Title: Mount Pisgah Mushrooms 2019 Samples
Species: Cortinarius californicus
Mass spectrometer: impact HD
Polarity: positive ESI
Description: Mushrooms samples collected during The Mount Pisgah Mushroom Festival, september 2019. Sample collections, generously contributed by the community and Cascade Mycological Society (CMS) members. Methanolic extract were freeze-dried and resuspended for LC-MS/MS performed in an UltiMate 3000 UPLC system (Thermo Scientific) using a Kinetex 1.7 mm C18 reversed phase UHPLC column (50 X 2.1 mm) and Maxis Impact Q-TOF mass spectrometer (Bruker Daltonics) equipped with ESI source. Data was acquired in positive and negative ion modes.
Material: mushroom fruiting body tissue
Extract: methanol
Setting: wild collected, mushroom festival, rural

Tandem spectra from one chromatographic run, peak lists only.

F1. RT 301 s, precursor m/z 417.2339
strong (>30%): 98.957 154.988
medium (5-30%): 81.040 91.026 93.042 95.057 107.059 109.074 119.059 121.075 123.092 133.077 135.093 137.109 147.095 149.110 161.112 175.129 245.210 263.224
weak (<5%): 67.022 79.024 105.043 163.127 264.227

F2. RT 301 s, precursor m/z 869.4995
strong (>30%): 154.989 263.223 337.264
medium (5-30%): 98.957 173.001 245.212 264.227 338.268 417.234
weak (<5%): 246.215

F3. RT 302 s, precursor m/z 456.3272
strong (>30%): 148.074 194.084 364.276
medium (5-30%): 102.027 158.059 176.072 195.087 318.269 337.264 365.279 456.327
weak (<5%): 95.057 338.268

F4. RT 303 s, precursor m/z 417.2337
strong (>30%): 98.956 154.988
medium (5-30%): 81.040 93.042 95.057 105.043 107.059 109.074 121.076 123.093 133.078 135.093 147.094 161.112 163.126 245.211 263.224 264.227
weak (<5%): 79.024 91.025 137.110 149.110 175.128

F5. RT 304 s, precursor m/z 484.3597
strong (>30%): 130.062 176.108 222.117 484.358
medium (5-30%): 84.051 102.028 223.119 236.134 337.265 340.284 438.353 473.194
weak (<5%): 481.369

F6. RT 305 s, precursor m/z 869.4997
strong (>30%): 154.988 263.223 337.265 520.360
medium (5-30%): 98.957 173.001 245.212 264.227 338.268 339.272 417.234 433.284 498.376 521.357
weak (<5%): 81.040 165.143 417.286 499.384

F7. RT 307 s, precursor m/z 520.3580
strong (>30%): 184.054 433.288
medium (5-30%): 104.080 417.292 434.291 520.358
weak (<5%): 418.296 435.294

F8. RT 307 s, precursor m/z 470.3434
strong (>30%): 162.091 208.101 470.344
medium (5-30%): 70.033 116.045 209.104 378.293
weak (<5%): 424.336

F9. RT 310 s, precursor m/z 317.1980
strong (>30%): 317.198
weak (<5%): 91.025 93.042 107.058 109.075 110.948 117.044 119.062 131.059 133.079 135.092 143.063 147.060 149.073 157.077 159.097 161.113 173.111 179.123 187.093 199.094 199.136 203.050 211.133 246.138 255.164 255.196 273.167

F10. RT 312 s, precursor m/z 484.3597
strong (>30%): 130.062 176.108 222.117 484.359
medium (5-30%): 84.051 86.067 102.028 199.053 212.183 223.120 236.134 299.048 299.150 310.298 325.203 337.099 438.353
weak (<5%): 177.112 326.207 439.355

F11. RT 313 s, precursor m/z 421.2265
strong (>30%): 146.959 221.038 321.133 421.226
medium (5-30%): 203.027 322.137
weak (<5%): 141.066

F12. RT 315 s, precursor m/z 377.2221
strong (>30%): 377.222
medium (5-30%): 313.166 345.195
weak (<5%): 314.170 346.198

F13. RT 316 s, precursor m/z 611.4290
strong (>30%): 317.198
medium (5-30%): 318.202 609.377 611.437
weak (<5%): 315.184 319.210 337.262

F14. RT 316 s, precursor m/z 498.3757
strong (>30%): 236.134 409.286 498.375
medium (5-30%): 144.079 237.137 393.290 410.289 480.364 481.368 496.358

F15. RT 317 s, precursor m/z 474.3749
strong (>30%): 236.134 474.375
medium (5-30%): 237.137 456.364
weak (<5%): 144.079 457.368

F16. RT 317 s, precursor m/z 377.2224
strong (>30%): 377.221
medium (5-30%): 128.993 157.078 185.063 236.140 313.163 353.199 375.243 375.297
weak (<5%): 81.040 110.982 121.079 129.996 183.096 185.114 186.065 207.112 221.118 233.117 249.153 255.163 317.199 337.193 345.194 346.241 358.233 358.259 369.186

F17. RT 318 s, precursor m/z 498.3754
strong (>30%): 236.134
medium (5-30%): 237.137 482.380 498.375

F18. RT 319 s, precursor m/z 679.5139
strong (>30%): 309.064 351.242 383.197
medium (5-30%): 116.045 242.160 243.164 291.053 291.184 310.068 337.265 338.265 352.246 384.202 385.219
weak (<5%): 677.426

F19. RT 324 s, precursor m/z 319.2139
strong (>30%): 319.215
medium (5-30%): 93.044 95.051 119.059 121.079 137.106 147.095 163.126 253.177 317.199
weak (<5%): 107.023 109.073 117.049 131.066 149.110 151.092 159.098 173.112 175.056 179.122 191.043 191.161 203.161 205.040 231.073 247.065 259.135 299.183

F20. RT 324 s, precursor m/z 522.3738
strong (>30%): 184.054 433.287 435.303
medium (5-30%): 104.080 417.293 419.307 434.291 436.306 520.352 522.373
weak (<5%): 337.263

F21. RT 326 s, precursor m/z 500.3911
strong (>30%): 236.134 498.375 500.391
medium (5-30%): 237.137 480.364 482.379
weak (<5%): 144.079

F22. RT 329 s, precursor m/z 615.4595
strong (>30%): 319.214
medium (5-30%): 165.045 183.057 317.198 320.218 321.226 337.265 581.376 599.392 613.367
weak (<5%): 81.039 111.054 291.186 299.188 473.195

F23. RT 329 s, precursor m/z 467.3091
strong (>30%): 467.309
weak (<5%): 83.056 115.089 228.087 242.102 294.190 306.195 310.170 320.175 321.219 352.202 353.206 356.177 380.381 392.255 424.278 434.288 438.259 446.165 449.300 450.305 452.275 465.293

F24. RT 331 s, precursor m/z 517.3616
strong (>30%): 358.266 517.361
medium (5-30%): 104.080 184.054 290.200 302.200 303.203 340.255 359.269 433.287 434.290 471.354
weak (<5%): 289.191 341.259 401.271 417.290 472.359 499.349

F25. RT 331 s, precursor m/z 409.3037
strong (>30%): 157.079 197.114 270.193
medium (5-30%): 105.044 107.059 131.062 133.078 145.078 147.095 155.062 159.096 171.095 173.074 175.093 183.099 195.098 199.128 209.116 211.131 215.128 221.115 223.131 237.151 249.149 265.145 267.161 391.290 409.303

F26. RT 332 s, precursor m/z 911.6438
strong (>30%): 337.263 467.308 468.310 615.385
medium (5-30%): 184.054 283.012 319.213 320.213 341.194 419.289 426.255 435.308 436.303 458.281 465.284 474.257 479.310 480.267 520.360 612.354 613.361 613.405 614.376 616.387 632.428 908.526 909.551 909.594

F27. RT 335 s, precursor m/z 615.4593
strong (>30%): 319.214 321.230
medium (5-30%): 258.120 317.200 320.218 322.232 337.265
weak (<5%): 165.045 183.058 315.186

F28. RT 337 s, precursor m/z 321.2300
strong (>30%): 177.070 205.103 287.163 321.230
medium (5-30%): 81.037 82.044 91.027 107.020 107.059 109.072 111.017 131.062 145.079 147.095 149.110 150.079 159.093 173.108 175.127 178.073 181.065 194.056 201.105 206.104 208.121 210.111 288.165 319.213

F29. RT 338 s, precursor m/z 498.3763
strong (>30%): 236.134 498.376
medium (5-30%): 237.137 480.364
weak (<5%): 144.079 481.368

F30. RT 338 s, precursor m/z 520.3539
strong (>30%): 433.287
medium (5-30%): 184.054 417.291 434.291 435.297 520.356
weak (<5%): 418.294

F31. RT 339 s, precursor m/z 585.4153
strong (>30%): 209.100 293.199
medium (5-30%): 95.021 149.073 163.091 191.088 275.187 294.203 389.297 585.414
weak (<5%): 157.065 210.103 390.300

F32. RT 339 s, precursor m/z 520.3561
strong (>30%): 184.054 433.287
medium (5-30%): 104.080 136.052 337.265 417.289 434.290 435.296 517.360 518.359 520.354
weak (<5%): 120.055 418.295

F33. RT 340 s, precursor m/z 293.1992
strong (>30%): 95.021 149.074
medium (5-30%): 79.024 81.040 91.025 93.041 95.057 96.024 105.043 107.022 107.058 109.038 119.059 121.040 121.076 131.062 133.041 133.077 135.093 145.078 163.090 177.108 191.087 209.100
weak (<5%): 83.055 117.044 135.055 179.123

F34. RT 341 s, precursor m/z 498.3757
strong (>30%): 236.134 498.376
medium (5-30%): 237.138 480.365
weak (<5%): 481.368

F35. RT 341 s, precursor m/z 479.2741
strong (>30%): 207.084 337.262 371.211 445.267 479.272
medium (5-30%): 121.077 143.047 176.062 184.054 202.089 292.159 306.269 321.233 325.202 338.273 340.177 353.200 354.205 372.213 394.399 427.255 446.269 461.200 463.277 464.311 476.301 477.258 477.321

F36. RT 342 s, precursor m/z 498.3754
strong (>30%): 236.134 498.375
medium (5-30%): 237.137 480.363 481.368
weak (<5%): 144.079

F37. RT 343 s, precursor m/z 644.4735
strong (>30%): 474.375 641.401 644.473
medium (5-30%): 105.041 236.132 261.095 277.200 315.182 331.176 333.194 335.207 337.261 347.179 351.208 353.058 354.058 388.230 406.242 407.241 416.272 456.368 457.360 475.376 592.879 625.401 626.456 641.477 642.413

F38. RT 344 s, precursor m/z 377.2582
strong (>30%): 235.132 249.149 250.156 375.294 377.259
medium (5-30%): 69.038 130.978 157.079 181.079 183.096 194.091 195.098 197.115 207.099 208.105 209.117 210.122 211.131 221.115 222.124 223.132 224.134 234.124 236.138 251.163 252.165 337.190 338.195

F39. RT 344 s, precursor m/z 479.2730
strong (>30%): 371.212 479.273
medium (5-30%): 325.205 353.200 372.215
weak (<5%): 229.067 252.038 308.102 320.225 326.208 337.263 354.205 373.217 461.260

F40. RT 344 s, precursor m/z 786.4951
strong (>30%): 337.264 352.239 450.220
medium (5-30%): 184.054 294.135 334.226 338.268 350.224 351.229 353.243 451.224 479.274 784.476 786.494
weak (<5%): 278.100 370.249 432.209

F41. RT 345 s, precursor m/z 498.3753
strong (>30%): 236.134 498.375
medium (5-30%): 237.138 480.365 481.368
weak (<5%): 144.078

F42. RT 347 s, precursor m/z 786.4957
strong (>30%): 337.264 352.240 786.494
medium (5-30%): 180.119 196.151 214.163 294.135 338.268 353.243 370.251 450.220 479.273 630.413 768.484
weak (<5%): 371.254 451.223

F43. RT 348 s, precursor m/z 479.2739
strong (>30%): 371.211 479.273
medium (5-30%): 223.047 225.025 281.037 286.240 299.051 337.265 353.199 372.217
weak (<5%): 121.075 133.061 207.014 226.029 252.033 287.245 300.052 301.051 325.201 338.268 355.057 355.225 373.222 461.194 476.334 477.310

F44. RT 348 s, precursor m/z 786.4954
strong (>30%): 337.264 352.240 786.494
medium (5-30%): 180.118 184.054 214.163 294.135 338.268 353.242 370.251 371.255 450.219 630.414
weak (<5%): 196.151 432.209 768.484

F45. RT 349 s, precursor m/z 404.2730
strong (>30%): 404.273
medium (5-30%): 105.042 107.057 132.054 144.056 171.098 176.124 177.131 185.112 194.100 202.142 204.083 216.122 218.099 232.116 232.190 234.129 246.129 261.154 289.192 290.201 302.202 312.287 320.173 340.261 346.253 363.260 390.232

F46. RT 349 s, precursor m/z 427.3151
strong (>30%): 173.076 191.088 267.160
medium (5-30%): 69.038 95.058 105.043 133.077 135.093 145.078 147.095 174.078 175.091 185.115 192.091 197.115 199.129 209.116 211.131 213.110 227.126 237.148 239.165 268.166 283.156 285.172 363.261 391.291 409.305

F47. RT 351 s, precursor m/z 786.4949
strong (>30%): 352.239 786.495
medium (5-30%): 214.163 294.135 334.228 337.264 338.268 353.243 370.251 371.254 450.221 630.414 768.485
weak (<5%): 631.415 769.486

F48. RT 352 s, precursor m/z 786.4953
strong (>30%): 352.240 786.495
medium (5-30%): 214.164 294.135 337.264 338.268 353.243 370.251 450.221 630.413 768.483
weak (<5%): 196.151 334.230 371.254 432.210 631.417

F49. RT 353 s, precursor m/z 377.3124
strong (>30%): 157.079 159.095 377.312
medium (5-30%): 107.059 142.054 149.110 155.064 158.083 160.099 171.097 183.098 197.114 211.132 237.148 251.165 252.172 253.180
weak (<5%): 135.094 199.131 223.132

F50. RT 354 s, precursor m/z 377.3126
strong (>30%): 157.079 159.095 375.296 377.313
medium (5-30%): 83.055 95.058 107.058 142.054 149.111 155.062 158.084 160.099 171.096 183.097 195.099 197.114 209.115 210.121 211.132 223.129 225.146 234.125 235.133 249.149 250.156 251.164 252.172 253.178

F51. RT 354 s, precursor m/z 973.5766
strong (>30%): 973.578
medium (5-30%): 571.309 699.397 827.481 971.562
weak (<5%): 111.054 257.123 297.157 337.263 425.211 425.240 511.301 553.324 572.311 700.399 701.402 825.463 828.488
